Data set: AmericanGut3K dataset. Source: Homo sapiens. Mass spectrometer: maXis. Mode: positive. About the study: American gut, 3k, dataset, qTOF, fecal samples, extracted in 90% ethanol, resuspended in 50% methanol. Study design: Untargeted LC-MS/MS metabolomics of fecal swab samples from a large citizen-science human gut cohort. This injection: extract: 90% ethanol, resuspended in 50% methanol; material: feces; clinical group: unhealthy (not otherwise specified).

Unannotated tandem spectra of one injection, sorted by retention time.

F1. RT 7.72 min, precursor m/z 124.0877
107.0593	27
124.0857	999

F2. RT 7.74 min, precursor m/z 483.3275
87.0423	35
97.1035	31
117.0918	61
121.0991	33
135.0824	40
151.1531	40
209.1022	45
209.1232	33
425.3081	35
453.3421	35
481.2685	34
481.3505	999
481.5537	47
483.3313	473

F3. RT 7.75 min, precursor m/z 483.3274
102.0767	50
111.1096	34
113.0601	43
131.0995	38
144.0998	36
167.1460	41
175.1273	42
177.1108	38
310.1581	41
445.3025	36
480.5449	79
481.2625	82
481.3477	999
483.3278	395

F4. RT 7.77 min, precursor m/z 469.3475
83.0102	111
95.0845	217
135.1188	135
188.0699	146
205.1805	100
209.1975	103
290.2907	120
350.3092	108
466.3220	325
466.4603	111
466.5380	346
467.3911	120
467.5347	390
469.3485	999

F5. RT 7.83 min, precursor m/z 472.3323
89.0563	148
90.0565	102
117.0898	148
121.1030	108
171.1352	999
172.1424	127
175.0923	105
179.1840	108
199.1671	315
227.1981	634
228.1967	118
283.2584	201
469.3473	538
470.3531	467

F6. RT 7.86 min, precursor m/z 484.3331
89.0583	95
117.0905	61
144.0948	69
166.0894	100
185.1320	70
188.1073	110
231.1963	69
267.2641	70
311.2625	125
311.2954	999
312.2987	146
313.2972	62
387.2631	54
424.3344	50

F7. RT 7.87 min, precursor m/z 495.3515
87.0438	24
89.0595	265
131.0689	25
133.0838	233
134.0897	33
177.1110	187
221.1405	79
265.1631	30
267.2644	26
311.2939	999
312.2969	194
313.3013	50

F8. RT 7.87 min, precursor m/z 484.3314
87.0460	27
89.0581	65
95.0810	31
109.0980	23
133.0855	57
188.1006	49
221.1423	33
267.2699	73
311.2959	999
312.2955	220
313.3082	33
377.2094	28
421.2415	27
481.5528	22

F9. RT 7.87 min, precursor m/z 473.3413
85.1009	31
89.0595	185
95.0846	33
109.1016	37
117.0901	49
133.0845	266
155.0993	33
175.0965	25
177.1105	165
221.1360	62
267.2621	25
311.2940	999
312.2953	181
324.3291	34

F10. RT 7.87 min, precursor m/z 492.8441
87.0428	39
89.0586	182
95.0827	23
133.0847	190
177.1101	128
199.1287	32
265.1645	40
267.2716	26
311.2924	999
312.2966	228

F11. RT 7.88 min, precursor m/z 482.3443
81.0688	45
83.0853	49
89.0587	102
95.0865	46
109.0990	39
123.1151	44
133.0845	72
166.0885	51
177.1087	44
254.1379	54
267.2656	56
311.2938	999
312.2960	182
463.4000	54

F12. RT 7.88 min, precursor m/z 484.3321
85.1013	28
89.0597	43
95.0842	37
97.0990	34
115.1107	25
133.0861	57
144.0764	39
210.1163	42
267.2659	31
311.2930	999
312.2977	158
313.3010	32
355.3217	33
481.2536	23

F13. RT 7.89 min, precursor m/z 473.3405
80.0550	40
85.1013	29
87.0428	26
89.0594	292
95.0836	42
115.1108	28
117.0883	52
133.0838	258
177.1106	265
221.1372	81
243.1471	28
267.2664	43
311.2932	999
312.2951	199

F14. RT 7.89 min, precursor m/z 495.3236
85.1010	24
87.0464	20
89.0594	126
124.0793	33
133.0846	134
155.1022	23
177.1088	54
183.1009	20
221.1364	53
265.1635	20
267.2705	31
311.2931	662
312.2955	145
495.3223	999

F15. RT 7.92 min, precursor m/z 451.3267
83.0870	46
89.0588	214
90.0647	53
133.0844	393
175.0953	37
177.1100	148
183.1713	50
221.1373	55
267.2661	119
311.2938	999
312.2945	329
375.9619	36
397.2473	57
449.3802	52

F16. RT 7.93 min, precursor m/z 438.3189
89.0563	437
98.9842	645
111.0825	250
113.1327	180
123.1206	243
133.0894	229
147.1013	215
227.2012	201
254.1510	236
267.2611	250
311.2930	999
312.3076	312
347.1924	305
419.3784	395

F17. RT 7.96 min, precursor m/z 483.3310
114.0612	75
123.1146	92
165.0986	103
182.1245	70
264.1462	61
286.2677	72
311.2950	106
312.3065	64
333.1756	81
480.5561	92
480.8495	83
481.2668	92
481.3583	125
483.3344	999

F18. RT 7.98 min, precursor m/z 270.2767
85.0981	43
217.1284	52
268.7634	72
270.2784	999

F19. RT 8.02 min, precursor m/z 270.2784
85.0892	45
93.0714	35
111.1184	32
225.2178	54
227.2594	49
252.2094	44
270.2762	999

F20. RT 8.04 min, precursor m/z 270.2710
83.0874	999
113.0924	666
226.1081	555
252.2282	860

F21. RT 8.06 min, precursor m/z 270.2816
84.0801	49
86.0629	69
169.9639	39
214.2211	33
226.2437	49
268.2592	35
268.2813	39
270.2785	999

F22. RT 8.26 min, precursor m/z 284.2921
83.0846	54
85.1028	74
133.0819	77
159.1149	59
176.1454	41
241.1624	54
244.1337	97
247.2392	51
282.2603	85
284.2936	999

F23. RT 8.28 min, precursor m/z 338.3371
86.0599	99
100.0752	58
108.0899	76
111.1169	99
121.0997	76
123.1154	78
125.0987	157
128.1078	63
268.2596	65
303.2852	63
321.2833	99
326.9088	60
336.3202	60
338.3410	999

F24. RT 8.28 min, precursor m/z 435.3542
89.0567	38
98.9830	999
116.9954	137
119.0854	33
147.1191	47
198.9670	27
198.9887	31
230.0012	64
306.2125	32
359.2302	27
369.0645	30
374.3400	36
383.3600	37
433.2976	60

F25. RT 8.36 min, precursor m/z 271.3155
85.1015	656
86.1019	238
184.1271	295
268.8228	181
271.3184	999

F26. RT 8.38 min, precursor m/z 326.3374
87.0506	50
111.0720	50
135.1138	41
159.1209	52
171.1170	54
207.0230	47
269.1390	39
284.2944	425
285.2504	48
285.2952	81
286.3000	50
309.1981	47
324.3236	88
326.3398	999

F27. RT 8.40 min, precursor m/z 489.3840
87.0424	136
119.0788	92
133.0889	128
152.0756	58
239.1346	61
311.2946	999
312.2990	429
325.3068	72
339.3174	159
351.3243	81
357.3124	64
487.3235	106
487.3697	198
487.8619	100

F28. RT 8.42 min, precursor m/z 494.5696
98.9674	89
149.1275	86
163.1528	93
239.1470	86
311.2947	163
312.3051	185
313.2937	124
317.3117	96
325.3138	131
372.6891	86
420.3369	96
433.3413	105
464.2929	96
494.5680	999

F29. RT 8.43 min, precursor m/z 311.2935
85.1001	58
121.0375	45
155.9687	60
162.1031	76
237.1097	49
269.1328	38
309.0783	60
309.2747	36
311.2908	999

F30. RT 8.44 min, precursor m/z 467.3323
117.0844	791
121.1016	853
133.0818	458
135.1028	687
139.0713	687
147.1073	624
179.1040	687
195.1165	603
223.1283	541
303.0577	853
409.3643	791
462.8908	479
464.4499	999
465.4107	500

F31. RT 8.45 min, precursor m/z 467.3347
121.0961	42
151.0980	30
157.1200	30
157.9758	27
184.0770	27
185.1396	26
255.2128	28
274.2052	41
311.2925	30
372.2216	35
447.3477	28
464.1758	28
465.1938	63
467.3345	999

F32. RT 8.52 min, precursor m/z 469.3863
83.0849	19
117.0900	13
162.1204	17
169.1255	19
239.1473	11
396.0007	12
443.3697	16
445.6811	17
449.3955	14
466.5347	248
467.3359	145
467.5337	130
467.8774	13
469.3853	999

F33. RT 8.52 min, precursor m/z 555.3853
81.0314	125
89.0448	69
90.0543	77
99.0772	98
105.0697	69
157.1013	71
299.2691	67
300.2920	81
460.2864	67
481.2730	67
552.6177	79
552.8643	75
553.3886	113
555.3902	999

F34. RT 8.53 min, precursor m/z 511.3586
117.0907	27
145.1124	19
146.1111	20
173.0381	19
199.1733	23
227.1989	64
233.1791	28
256.2577	39
374.0195	22
508.3245	19
508.5449	425
509.4887	21
509.5470	189
511.3591	999

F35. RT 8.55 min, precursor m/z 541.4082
87.0381	33
130.0858	32
142.0271	59
145.0912	31
159.1107	31
215.1277	43
259.1510	35
280.2673	33
283.2764	73
341.2029	34
401.7737	40
538.5333	72
539.3838	32
541.4110	999

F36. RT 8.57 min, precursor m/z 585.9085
81.0278	194
86.0602	547
115.1112	268
117.0504	176
117.0886	515
144.0986	196
173.1505	196
175.1326	400
199.1709	186
227.2001	999
228.2030	365
233.1774	291
465.3954	169
585.9080	445

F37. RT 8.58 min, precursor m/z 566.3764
183.1728	66
227.1992	598
228.2003	164
233.1801	74
282.2762	176
283.2684	66
298.2747	105
300.2854	97
309.2847	114
310.3154	66
311.3016	80
537.4561	60
563.3785	91
566.3718	999

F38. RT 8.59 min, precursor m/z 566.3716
95.0883	32
117.0913	51
173.1334	44
183.1731	34
227.2000	357
256.2386	41
282.2754	77
300.3121	39
310.3108	77
311.2943	36
563.9017	36
564.3683	55
564.4043	93
566.3765	999

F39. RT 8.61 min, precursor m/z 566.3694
112.0738	35
175.1311	43
196.1393	35
227.1982	242
255.2208	39
282.2786	63
283.2769	34
284.2798	34
310.3068	59
311.3119	36
563.1254	46
563.8819	34
564.3900	51
566.3704	999

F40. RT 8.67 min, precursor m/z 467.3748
114.1353	96
117.0901	80
134.1068	96
135.1163	83
149.1267	112
151.1442	106
227.2018	208
232.1500	118
268.1498	154
302.1313	83
327.3527	112
465.2200	93
465.5220	118
467.3712	999

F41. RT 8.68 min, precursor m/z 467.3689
107.0644	107
133.0860	158
135.1153	107
157.0954	121
227.0431	116
227.2027	172
229.0383	177
235.1304	125
242.2766	269
283.1782	204
376.0698	135
453.4854	139
464.5235	163
467.3708	999

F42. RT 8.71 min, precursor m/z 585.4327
85.1010	59
117.0570	78
117.0892	83
133.0838	65
146.0919	58
204.1585	77
233.1706	65
283.2596	80
311.2937	84
345.3541	75
405.3705	64
465.3990	68
583.4362	67
585.4330	999

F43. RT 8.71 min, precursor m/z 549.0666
99.0820	258
115.0764	191
117.0903	435
146.1090	289
175.1331	719
176.1366	173
199.1678	648
200.1711	200
227.2013	999
291.2168	186
297.2722	249
311.2913	222
425.3120	186
547.3383	178

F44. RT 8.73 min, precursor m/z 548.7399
117.0886	780
146.1075	254
175.1312	430
199.1687	464
227.1984	999
228.2048	108
233.1723	242
234.1799	137
312.3014	117
379.7402	108
452.1823	120
493.4299	114
528.4935	111
546.3309	117

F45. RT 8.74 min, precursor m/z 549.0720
99.0822	149
108.0853	253
117.0901	737
175.1314	999
199.1685	228
204.1689	133
227.1981	237
298.2874	193
311.2947	202
349.2651	168
531.5269	133
546.3307	145
546.3587	130
546.4786	155

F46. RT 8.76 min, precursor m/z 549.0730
109.1065	205
117.0906	627
137.1083	326
146.1085	421
175.1338	999
176.1366	266
199.1666	283
204.1563	230
233.1678	351
282.2789	287
291.2145	213
311.2895	248
546.4098	195
547.3467	205

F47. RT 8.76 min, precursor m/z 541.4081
87.0427	214
98.9852	97
125.1322	124
159.0934	118
175.1340	111
275.0721	114
282.2841	145
300.2882	204
357.0677	100
525.3572	107
538.3401	121
538.5219	145
539.3882	138
541.4053	999

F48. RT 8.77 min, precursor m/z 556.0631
81.0301	69
101.0941	71
117.0879	469
146.1092	64
175.1351	221
186.1241	177
203.0902	64
215.1429	171
227.2023	91
291.2162	69
373.3892	72
553.4105	999
554.3666	96
554.4112	381

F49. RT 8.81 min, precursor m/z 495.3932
97.1005	47
98.9827	999
101.0928	42
109.1031	47
178.1685	52
267.1705	367
302.2860	52
435.3517	180
436.3619	47
439.3833	47
477.4201	51
481.2987	61
492.5775	42
493.2371	54

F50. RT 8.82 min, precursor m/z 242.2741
85.0994	694
99.0744	666
180.1732	999

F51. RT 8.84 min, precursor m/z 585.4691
87.0427	101
101.0546	74
117.0909	79
177.1674	63
271.1899	66
280.2645	68
291.2228	70
352.9328	57
456.0077	72
475.9867	63
565.2231	57
582.4792	77
583.4370	820
585.4694	999

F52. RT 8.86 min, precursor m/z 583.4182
84.0893	135
99.0872	143
165.1087	135
166.1141	143
241.1114	148
282.2847	177
311.2901	232
312.3064	169
385.4042	156
545.3719	152
545.5474	148
581.2767	143
581.4485	190
583.4195	999

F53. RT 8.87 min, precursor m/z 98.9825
98.0673	32
98.9837	999
99.0356	75
99.0548	88

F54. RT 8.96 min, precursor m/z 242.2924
85.1010	999
105.9563	295
149.0943	333
162.9039	346
181.1574	243

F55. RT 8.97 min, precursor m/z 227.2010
84.0763	55
111.1139	59
114.0554	87
160.1136	75
185.1062	48
223.7795	53
227.1977	999

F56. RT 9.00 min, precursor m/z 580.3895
101.0538	69
117.0875	93
215.1432	113
228.2009	117
255.2295	145
256.2422	115
280.2587	125
299.2993	97
315.3813	75
324.2910	180
577.3429	79
577.9031	73
578.5134	89
580.3872	999

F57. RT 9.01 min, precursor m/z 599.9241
87.0445	681
124.0840	554
165.1243	300
175.1337	590
199.1671	654
227.1973	926
255.2341	527
285.2516	291
367.3605	390
529.7737	300
597.2638	354
597.3035	354
597.4371	563
599.9202	999

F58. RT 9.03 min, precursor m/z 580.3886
81.0309	52
115.0752	62
116.0535	42
166.1248	47
175.1304	112
180.1749	48
244.1641	48
255.2292	184
282.2817	69
308.2990	50
310.3145	54
323.3061	101
578.4060	56
580.3899	999

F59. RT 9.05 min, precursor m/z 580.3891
117.0894	112
165.1638	71
175.1329	73
233.2330	118
272.1761	71
282.2756	73
299.3116	97
302.7047	75
310.3176	89
324.2845	89
341.3129	87
563.4787	89
578.4098	87
580.3880	999

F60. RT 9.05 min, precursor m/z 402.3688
105.0711	35
119.0709	33
139.0678	35
150.0911	115
152.0951	36
161.0977	55
167.1378	33
233.0188	30
311.3008	25
361.0918	30
399.3012	38
400.3044	58
400.3759	69
402.3746	999

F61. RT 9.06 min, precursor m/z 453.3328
98.9845	136
117.0879	53
159.8171	76
165.0630	58
187.0355	726
205.0470	119
216.0869	66
289.1447	53
313.2696	33
344.9820	47
368.3792	35
451.1329	39
451.3475	60
453.3313	999

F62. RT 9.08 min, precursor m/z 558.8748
87.0422	55
99.1148	64
124.0854	960
125.0677	53
125.0832	92
126.0644	119
166.1303	111
203.1245	49
225.1528	55
283.2561	51
503.3330	53
545.3694	51
556.3781	138
558.8772	999

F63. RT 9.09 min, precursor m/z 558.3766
87.0828	97
124.0884	999
151.0746	113
159.1036	103
175.1387	90
199.1742	106
220.1920	116
227.1954	106
243.1524	126
264.2614	93
282.2758	200
335.2701	97
556.3662	148
558.3813	377

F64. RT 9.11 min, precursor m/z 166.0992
83.0594	117
96.0733	46
124.0854	662
125.0693	44
125.0901	159
126.0737	38
148.0851	66
166.0980	999

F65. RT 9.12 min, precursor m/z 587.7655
80.0537	193
93.0763	221
117.0896	948
174.1138	216
175.1331	999
176.1391	335
204.1516	341
233.1782	744
234.1780	199
291.2175	221
349.2610	261
558.0169	199
584.4647	318
585.4521	187

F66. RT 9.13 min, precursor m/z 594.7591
81.0310	175
115.0717	118
117.0894	999
118.0924	125
175.1306	518
186.1202	425
215.1450	173
233.1696	583
291.2176	171
303.2207	110
309.3251	165
310.3141	260
327.3414	127
487.3344	114

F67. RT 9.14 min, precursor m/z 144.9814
104.0443	71
121.9657	999
126.0962	58
131.9623	190
144.9817	205

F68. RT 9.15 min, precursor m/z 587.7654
79.0653	118
86.0684	115
117.0888	917
146.1115	283
175.1323	999
177.1634	125
204.1534	237
231.1468	125
233.1762	753
291.2165	177
311.3020	118
584.4598	936
585.4374	154
585.4792	158

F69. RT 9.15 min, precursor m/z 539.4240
102.0734	65
115.0706	61
136.1026	61
252.2644	61
281.2762	114
282.2795	824
283.2738	175
284.2925	67
299.3127	86
327.1921	69
536.5870	275
537.5253	179
537.5775	186
539.4262	999

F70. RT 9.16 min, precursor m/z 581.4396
227.2022	7
581.4392	999

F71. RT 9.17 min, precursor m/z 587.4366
99.0803	215
108.0852	97
115.0773	97
117.0919	999
146.1160	125
175.1318	707
176.1210	95
233.1761	271
251.1858	74
584.4474	502
584.5646	128
585.3896	90
585.4496	159
585.5379	79

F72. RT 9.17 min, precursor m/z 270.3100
87.0514	31
109.0681	25
156.0083	44
161.0719	26
190.0989	27
226.0830	17
270.3136	999

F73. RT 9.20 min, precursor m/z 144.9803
85.0364	36
104.0474	70
121.9417	36
121.9646	999
128.0688	40
131.9617	219
144.9815	320

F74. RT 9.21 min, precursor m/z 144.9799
90.9338	37
104.0440	189
121.9644	999
131.9591	107
144.9810	231

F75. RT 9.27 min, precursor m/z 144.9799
85.0447	43
104.0439	194
121.9656	999
123.9650	75
129.0329	54
131.9615	105
144.9815	406

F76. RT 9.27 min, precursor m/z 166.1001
83.0580	52
84.0441	88
102.0871	62
109.0988	60
110.0570	51
124.0864	783
125.0477	39
125.0768	62
151.0487	37
166.0976	999

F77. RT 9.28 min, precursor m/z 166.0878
84.0433	114
123.0700	50
124.0866	999
125.0690	54
125.0850	47
142.9621	49
148.0864	116
150.0666	52

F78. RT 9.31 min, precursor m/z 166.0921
124.0327	53
124.0862	511
136.0867	47
148.0889	39
166.0952	999

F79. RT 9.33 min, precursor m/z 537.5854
101.0688	578
131.0859	214
198.8874	185
282.2784	664
283.2804	722
284.2906	214
299.3000	289
300.3118	231
315.6841	191
405.6920	173
479.3295	225
535.5804	173
535.9949	167
537.5833	999

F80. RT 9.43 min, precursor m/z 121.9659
95.0632	89
121.9646	999

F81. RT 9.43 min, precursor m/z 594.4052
99.1143	80
145.0833	53
267.1773	51
284.2641	80
310.3005	104
311.2937	53
312.2981	49
355.0674	63
473.2079	59
503.4841	61
585.1055	76
592.4313	61
592.6265	55
594.4036	999

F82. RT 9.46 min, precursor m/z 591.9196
101.0595	355
125.0985	375
146.1127	288
154.1224	384
227.1990	663
255.2339	394
283.2626	768
310.3125	643
588.5185	365
589.3462	451
589.4290	999
590.3557	547
590.4011	519
591.9241	509

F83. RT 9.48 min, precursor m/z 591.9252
97.0993	390
98.9827	341
195.1237	353
198.9022	353
227.2034	999
255.2317	548
283.2605	719
454.4510	402
588.4100	378
588.5476	487
588.9020	646
589.3395	512
589.3885	512
589.5479	585

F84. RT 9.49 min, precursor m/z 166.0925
85.0378	29
107.0085	20
122.0691	35
124.0856	807
125.0722	32
148.0857	46
149.0725	27
166.0960	999

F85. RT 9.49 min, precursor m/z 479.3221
89.0523	52
98.9842	999
116.9959	98
134.0895	57
143.0653	43
186.0765	43
256.2691	91
267.1770	174
411.3971	63
421.2478	43
435.3691	244
436.3617	86
445.9931	57
479.3227	595

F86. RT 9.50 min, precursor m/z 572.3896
229.1387	52
236.0679	44
255.2321	48
328.1416	38
372.9542	52
532.2733	43
552.5495	40
569.3137	61
569.3918	52
569.4864	54
569.5767	41
569.8739	41
570.5858	44
572.3902	999

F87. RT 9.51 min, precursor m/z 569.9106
209.8699	301
227.1968	465
275.7207	370
280.2628	637
282.2737	594
299.2802	353
300.2983	327
301.2921	310
310.3172	344
311.2939	439
553.4347	465
566.5490	999
567.5585	706
568.4073	284

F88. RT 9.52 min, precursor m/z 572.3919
227.2635	42
255.2326	100
500.4149	48
527.3570	56
553.4378	104
557.9608	52
568.5664	48
569.3116	53
569.4158	74
569.5637	110
569.9025	110
570.3054	53
570.5425	55
572.3905	999

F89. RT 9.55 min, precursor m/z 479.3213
87.0474	55
98.9831	999
116.9939	145
124.9332	68
249.1408	70
267.1685	162
268.1847	79
311.1325	85
312.1373	66
431.3524	102
435.3608	143
436.3770	70
437.3328	66
479.3251	974

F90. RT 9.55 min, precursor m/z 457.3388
80.9499	70
141.0875	51
184.1158	61
269.1730	94
270.1951	73
291.1136	94
410.2976	109
437.0034	61
454.3279	70
454.3767	51
457.3424	999

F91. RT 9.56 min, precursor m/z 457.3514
99.9892	530
240.1083	449
289.1514	530
307.2069	449
353.2271	999
411.2653	449
455.3278	673
455.4912	550
